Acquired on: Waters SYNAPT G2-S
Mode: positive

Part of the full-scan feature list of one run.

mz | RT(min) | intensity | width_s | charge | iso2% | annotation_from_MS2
276.1441 | 10.70 | 6.0e5 | 12 | 1 | - |
526.0380 | 10.70 | 5.1e4 | 14 | - | - |
270.0639 | 10.70 | 3.4e4 | 14 | - | - |
176.1281 | 10.70 | 2.6e4 | 26 | - | - |
252.0533 | 10.70 | 1.6e4 | 14 | - | - |
488.0819 | 10.70 | 1.6e4 | 14 | - | - |
484.1066 | 10.70 | 1.4e4 | 22 | - | - |
758.2187 | 10.70 | 9.5e3 | 59 | 1 | 56 |
160.1336 | 10.79 | 1.1e6 | 12 | 1 | - |
334.1854 | 10.79 | 1.9e5 | 12 | 1 | - |
101.0601 | 10.79 | 1.1e5 | 12 | - | - |
288.2276 | 10.79 | 1.2e4 | 16 | - | - |
296.0658 | 10.85 | 4.5e5 | 17 | 1 | 6 |
560.0772 | 10.85 | 7.8e4 | 17 | - | - | C15H24N5O14P2+
236.9924 | 10.85 | 7.6e4 | 21 | - | - |
598.0332 | 10.85 | 3.6e4 | 12 | - | - |
349.0724 | 10.85 | 2.1e4 | 17 | - | - |
258.1101 | 10.91 | 2.9e6 | 16 | 1 | - | C8H21NO6P+
104.1077 | 10.91 | 1.5e6 | 16 | 1 | - |
442.9643 | 10.91 | 1.6e5 | 25 | 1 | - |
184.0735 | 10.91 | 1.4e5 | 16 | - | - |
144.0659 | 10.91 | 6.4e4 | 16 | - | - |
138.0554 | 10.91 | 1.8e4 | 21 | - | - |
524.0565 | 10.91 | 1.3e4 | 16 | - | - |
145.0620 | 10.91 | 9.8e3 | 12 | - | - |
212.1282 | 10.91 | 9.0e3 | 12 | - | - |
186.0765 | 10.91 | 8.6e3 | 12 | - | - |
306.1546 | 10.99 | 8.3e5 | 17 | - | - |
381.0788 | 10.99 | 5.4e5 | 17 | 1 | 8 |
365.1048 | 10.99 | 1.2e5 | 17 | 1 | - |
380.0945 | 10.99 | 7.2e4 | 21 | - | - |
324.1283 | 10.99 | 4.2e4 | 17 | 1 | - |
145.0498 | 10.99 | 2.9e4 | 17 | - | - |
162.0764 | 10.99 | 2.9e4 | 17 | - | - |
342.1382 | 10.99 | 2.4e4 | 14 | - | - |
292.1026 | 10.99 | 2.1e4 | 14 | - | - |
159.0769 | 10.99 | 1.9e4 | 21 | - | - |
347.1556 | 10.99 | 1.7e4 | 12 | - | - |
127.0391 | 10.99 | 1.3e4 | 17 | - | - |
274.0923 | 10.99 | 9.9e3 | 21 | - | - |
325.1125 | 10.99 | 9.3e3 | 17 | - | - |
428.0358 | 10.99 | 7.7e3 | 25 | - | - |
350.1803 | 11.05 | 2.1e5 | 12 | - | - |
130.0503 | 11.05 | 1.1e4 | 17 | - | - |
142.0498 | 11.05 | 8.5e3 | 12 | - | - |
369.2125 | 11.14 | 6.4e4 | 22 | 1 | - |
357.2126 | 11.14 | 4.9e4 | 22 | 1 | - |
606.0916 | 11.14 | 3.1e4 | 17 | - | - |
421.1204 | 11.14 | 1.1e4 | 26 | - | - |
261.1446 | 11.20 | 4.5e6 | 14 | 1 | - | C11H21N2O5+
348.0699 | 11.20 | 3.1e6 | 17 | 1 | 1 |
136.0623 | 11.20 | 1.3e6 | 17 | 1 | - | C5H6N5+
305.1096 | 11.20 | 1.2e5 | 12 | 1 | - |
344.1462 | 11.20 | 1.0e5 | 14 | - | - |
349.0993 | 11.20 | 8.6e4 | 12 | - | - |
550.1256 | 11.20 | 5.9e4 | 14 | - | - |
370.0515 | 11.20 | 5.1e4 | 12 | - | - |
186.1061 | 11.20 | 1.4e4 | 30 | 1 | - |
322.0658 | 11.20 | 1.3e4 | 26 | - | - |
405.0085 | 11.28 | 9.4e3 | 17 | - | - |
230.0957 | 11.28 | 8.3e3 | 30 | - | - |
426.9902 | 11.34 | 6.7e4 | 12 | - | - | C9H14N2NaO12P2+
238.9667 | 11.34 | 4.6e4 | 12 | - | - |
220.9562 | 11.34 | 2.1e4 | 12 | - | - |
124.9379 | 11.34 | 1.6e4 | 21 | - | - |
331.1109 | 11.34 | 7.5e3 | 16 | - | - |
260.1716 | 11.40 | 8.0e4 | 16 | - | - |
164.9302 | 11.40 | 4.1e4 | 21 | - | - |
305.0837 | 11.40 | 7.7e3 | 33 | - | - |
128.9538 | 11.49 | 4.6e5 | 21 | 1 | - |
104.9928 | 11.49 | 1.4e5 | 14 | - | - |
316.9204 | 11.49 | 1.0e5 | 17 | 1 | - |
186.9955 | 11.49 | 9.6e4 | 14 | - | - |
292.9593 | 11.49 | 9.0e4 | 14 | - | - |
268.9981 | 11.49 | 4.9e4 | 14 | - | - |
234.9175 | 11.49 | 4.6e4 | 17 | - | - |
186.9120 | 11.49 | 4.2e4 | 21 | - | - |
274.9097 | 11.49 | 3.9e4 | 22 | - | - |
398.9228 | 11.49 | 3.7e4 | 17 | - | - |
446.8449 | 11.49 | 3.2e4 | 17 | - | - |
644.9310 | 11.49 | 3.1e4 | 14 | - | - |
562.9284 | 11.49 | 3.0e4 | 14 | - | - |
668.8920 | 11.49 | 2.8e4 | 14 | - | - |
480.9256 | 11.49 | 2.8e4 | 14 | - | - |
438.9153 | 11.49 | 2.7e4 | 17 | - | - |
250.9489 | 11.49 | 2.6e4 | 17 | - | - |
356.9124 | 11.49 | 2.6e4 | 17 | - | - |
586.8893 | 11.49 | 2.4e4 | 14 | - | - |
552.8088 | 11.49 | 2.3e4 | 17 | - | - |
504.8866 | 11.49 | 2.2e4 | 17 | - | - |
605.7912 | 11.49 | 2.1e4 | 14 | - | - |
268.9145 | 11.49 | 2.0e4 | 14 | - | - |
422.8837 | 11.49 | 2.0e4 | 17 | - | - |
206.9405 | 11.49 | 1.7e4 | 14 | - | - |
602.9207 | 11.49 | 1.7e4 | 14 | - | - |
520.9180 | 11.49 | 1.6e4 | 14 | - | - |
462.8763 | 11.49 | 1.6e4 | 17 | - | - |
144.9277 | 11.49 | 1.5e4 | 26 | - | - |
774.8527 | 11.49 | 1.5e4 | 14 | 1 | - |
610.8506 | 11.49 | 1.5e4 | 17 | - | - |
626.8823 | 11.49 | 1.5e4 | 14 | - | - |
634.8108 | 11.49 | 1.4e4 | 17 | - | - |
528.8476 | 11.49 | 1.4e4 | 17 | - | - |
544.8792 | 11.49 | 1.4e4 | 17 | - | - |
692.8533 | 11.49 | 1.4e4 | 17 | - | - |
332.9511 | 11.49 | 1.3e4 | 17 | - | - |
708.8837 | 11.49 | 1.3e4 | 14 | - | - |
808.9357 | 11.49 | 1.3e4 | 14 | - | - |
658.7733 | 11.49 | 1.2e4 | 17 | - | - |
228.9224 | 11.49 | 1.2e4 | 14 | - | - |
568.8406 | 11.49 | 1.2e4 | 17 | - | - |
716.8144 | 11.49 | 1.2e4 | 17 | - | - |
764.7368 | 11.49 | 1.1e4 | 17 | - | - |
732.8450 | 11.49 | 1.0e4 | 14 | - | - |
674.8040 | 11.49 | 9.9e3 | 17 | - | - |
650.8423 | 11.49 | 9.7e3 | 17 | - | - |
740.7738 | 11.49 | 9.5e3 | 17 | - | - |
822.7783 | 11.49 | 8.9e3 | 14 | - | - |
414.9529 | 11.49 | 8.8e3 | 17 | - | - |
798.8172 | 11.49 | 8.4e3 | 14 | - | - |
200.0406 | 11.49 | 7.9e3 | 22 | - | - |
256.9794 | 11.55 | 2.6e4 | 14 | - | - |
142.9482 | 11.55 | 2.0e4 | 14 | - | - |
381.0782 | 11.63 | 2.5e4 | 17 | - | - |
371.0348 | 11.63 | 1.4e4 | 14 | - | - |
364.1207 | 11.69 | 4.0e5 | 26 | - | - | C12H23NNaO10+
380.0943 | 11.69 | 1.5e5 | 21 | - | - |
244.0789 | 11.69 | 3.1e4 | 12 | - | - |
428.0356 | 11.78 | 1.3e5 | 12 | 1 | - |
451.0203 | 11.78 | 1.4e4 | 12 | - | - |
346.0270 | 11.78 | 1.0e4 | 21 | - | - |
314.9635 | 11.78 | 8.9e3 | 25 | - | - |
189.1599 | 11.84 | 1.8e4 | 21 | - | - |
484.2749 | 11.84 | 1.2e4 | 35 | - | - |
684.2012 | 11.84 | 1.1e4 | 47 | - | - |
324.1284 | 11.90 | 3.5e5 | 13 | - | - |
489.1132 | 11.90 | 3.4e5 | 13 | - | - | Citicoline, C14H26N4O11P2 [M+H]+
342.1389 | 11.90 | 2.7e5 | 13 | - | - | C12H24NO10+
511.0951 | 11.90 | 1.5e5 | 13 | - | - | C14H26N4NaO11P2+
162.0763 | 11.90 | 6.6e4 | 13 | - | - |
180.0870 | 11.90 | 5.5e4 | 13 | - | - |
164.9301 | 11.90 | 3.7e4 | 16 | - | - |
144.0657 | 11.90 | 3.6e4 | 13 | - | - |
668.1541 | 11.90 | 3.6e4 | 16 | - | - |
184.0733 | 11.90 | 2.7e4 | 13 | - | - |
284.8880 | 11.90 | 1.7e4 | 13 | - | - |
404.8464 | 11.90 | 1.5e4 | 13 | - | - |
382.8643 | 11.90 | 1.4e4 | 13 | - | - |
244.8960 | 11.90 | 1.3e4 | 18 | - | - |
126.0551 | 11.90 | 9.7e3 | 30 | - | - |
366.1246 | 11.90 | 8.5e3 | 25 | - | - |
278.1424 | 11.90 | 7.9e3 | 18 | - | - |
283.0186 | 11.98 | 8.8e4 | 18 | 1 | - |
702.1259 | 11.98 | 3.1e4 | 18 | - | - |
130.0503 | 11.98 | 2.9e4 | 18 | - | - |
349.0697 | 11.98 | 2.4e4 | 14 | - | - |
305.0003 | 11.98 | 2.2e4 | 18 | - | - |
424.9577 | 11.98 | 9.6e3 | 30 | - | - |
346.0403 | 12.05 | 1.0e5 | 18 | - | - |
112.0509 | 12.05 | 3.4e4 | 26 | - | - |
425.1951 | 12.05 | 2.1e4 | 18 | - | - |
429.0918 | 12.05 | 1.7e4 | 21 | - | - |
177.0331 | 12.05 | 1.1e4 | 13 | - | - |
231.0433 | 12.05 | 1.1e4 | 13 | - | - |
120.9664 | 12.13 | 1.1e4 | 23 | - | - |
568.1830 | 12.19 | 2.3e4 | 21 | 1 | - |
423.2257 | 12.19 | 1.2e4 | 21 | - | - |
239.1501 | 12.28 | 3.1e5 | 12 | 1 | - |
428.0357 | 12.28 | 2.8e5 | 21 | 1 | - |
508.0014 | 12.28 | 8.9e4 | 12 | - | - |
180.0768 | 12.28 | 8.1e4 | 12 | - | - |
450.0172 | 12.28 | 7.1e4 | 16 | - | - |
136.0620 | 12.28 | 5.0e4 | 16 | - | - |
529.9828 | 12.28 | 3.4e4 | 12 | - | - |
134.0715 | 12.28 | 1.7e4 | 12 | - | - |
314.9635 | 12.28 | 1.0e4 | 16 | - | - |
465.9910 | 12.28 | 9.9e3 | 16 | - | - |
283.0183 | 12.34 | 7.1e4 | 12 | - | - |
410.0251 | 12.34 | 1.1e4 | 16 | - | - |
584.1579 | 12.40 | 1.0e4 | 21 | - | - |
775.2090 | 12.48 | 1.7e5 | 14 | - | - |
348.0696 | 12.48 | 3.6e4 | 18 | - | - |
813.1650 | 12.48 | 1.8e4 | 14 | - | - |
848.3995 | 12.48 | 1.1e4 | 26 | - | - |
613.1579 | 12.55 | 6.7e6 | 18 | 1 | 15 |
484.1153 | 12.55 | 1.4e6 | 18 | 1 | 10 |
635.1392 | 12.55 | 9.1e5 | 18 | 1 | 11 |
355.0734 | 12.55 | 5.5e5 | 18 | - | - |
651.1131 | 12.55 | 3.3e5 | 18 | 1 | 17 |
538.1257 | 12.55 | 1.9e5 | 18 | - | - | C18H28N5O10S2+
130.0502 | 12.55 | 1.6e5 | 18 | - | - |
307.0825 | 12.55 | 1.3e5 | 18 | - | - |
409.0837 | 12.55 | 1.0e5 | 18 | - | - |
231.0434 | 12.55 | 7.5e4 | 18 | - | - |
308.0889 | 12.55 | 7.1e4 | 18 | - | - |
657.1207 | 12.55 | 2.6e4 | 18 | - | - |
550.1253 | 12.55 | 2.4e4 | 18 | - | - |
179.0486 | 12.55 | 1.9e4 | 14 | - | - |
177.0330 | 12.55 | 1.8e4 | 18 | - | - |
209.0051 | 12.55 | 1.1e4 | 14 | - | - |
